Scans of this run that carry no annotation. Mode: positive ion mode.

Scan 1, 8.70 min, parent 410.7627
Abundant (over 30%): m/z 337.2056
Less abundant (10 to 30%): m/z 163.0148 184.0711 319.1954 320.2006 338.2140 355.2154
Low abundance (up to 10%): m/z 95.0869

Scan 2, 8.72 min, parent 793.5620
Abundant (over 30%): m/z 184.0731
Less abundant (10 to 30%): m/z 146.9810 782.5667
Low abundance (up to 10%): m/z 185.0781 502.3302 599.5064 621.4846 622.4906 745.4782 746.4829 783.5756

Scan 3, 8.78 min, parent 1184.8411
Abundant (over 30%): m/z 184.0725 782.5691 804.5511 805.5540
Less abundant (10 to 30%): m/z 621.4879 745.4788 783.5754 806.5552
Low abundance (up to 10%): m/z 146.9823 185.0757 622.4842 746.4823 778.5333 784.5742

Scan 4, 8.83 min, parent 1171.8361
Abundant (over 30%): m/z 184.0734 782.5663 804.5509
Less abundant (10 to 30%): m/z 745.4807 756.5536 778.5314 779.5403 783.5741 805.5563
Low abundance (up to 10%): m/z 146.9815 621.4884 719.4609 746.4804 757.5575

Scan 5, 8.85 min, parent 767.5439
Abundant (over 30%): m/z 184.0734
Less abundant (10 to 30%): m/z 146.9812
Low abundance (up to 10%): m/z 185.0757 573.4886 595.4730 719.4711 720.4614 756.5547 757.5492

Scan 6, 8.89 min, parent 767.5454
Abundant (over 30%): m/z 184.0729
Less abundant (10 to 30%): m/z 146.9807 719.4626 756.5576 757.5639
Low abundance (up to 10%): m/z 185.0773 500.3167 573.4866 595.4643 596.4750 720.4666

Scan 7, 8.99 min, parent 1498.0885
Abundant (over 30%): m/z 184.0731 782.5698 783.5731
Less abundant (10 to 30%): m/z 784.5771
Low abundance (up to 10%): m/z 185.0770

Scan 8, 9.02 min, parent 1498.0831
Abundant (over 30%): m/z 184.0730 782.5700 783.5735
Less abundant (10 to 30%): m/z 784.5764
Low abundance (up to 10%): m/z 185.0762

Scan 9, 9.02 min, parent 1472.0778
Abundant (over 30%): m/z 184.0732 756.5543 757.5574
Less abundant (10 to 30%): m/z 758.5608
Low abundance (up to 10%): m/z 185.0771

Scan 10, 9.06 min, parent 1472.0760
Abundant (over 30%): m/z 184.0729 756.5547 757.5577
Less abundant (10 to 30%): m/z 758.5602
Low abundance (up to 10%): m/z 185.0764

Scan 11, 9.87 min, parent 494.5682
Abundant (over 30%): m/z 494.5675
Low abundance (up to 10%): m/z 494.4824

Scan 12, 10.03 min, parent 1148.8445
Abundant (over 30%): m/z 184.0729 758.5711 780.5526
Less abundant (10 to 30%): m/z 721.4793 759.5730 781.5573
Low abundance (up to 10%): m/z 146.9808 185.0767 597.4841 598.4907 722.4819 760.5735 782.5592

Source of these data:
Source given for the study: food metagenome
Mass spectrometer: maXis
Study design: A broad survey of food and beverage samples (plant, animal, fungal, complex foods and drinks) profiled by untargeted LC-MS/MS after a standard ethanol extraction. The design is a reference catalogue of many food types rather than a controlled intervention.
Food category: food_source_plant
Setting: solid material, frozen
Extract: ethanol-water (19:1)
Method: C18 reverse phase UHPLC, ESI positive, Bruker maXis impact HD
Material: Grain_mixtures_zoo_foods_corn_base
Study: GFOP - Food - Beverage - Data set 1
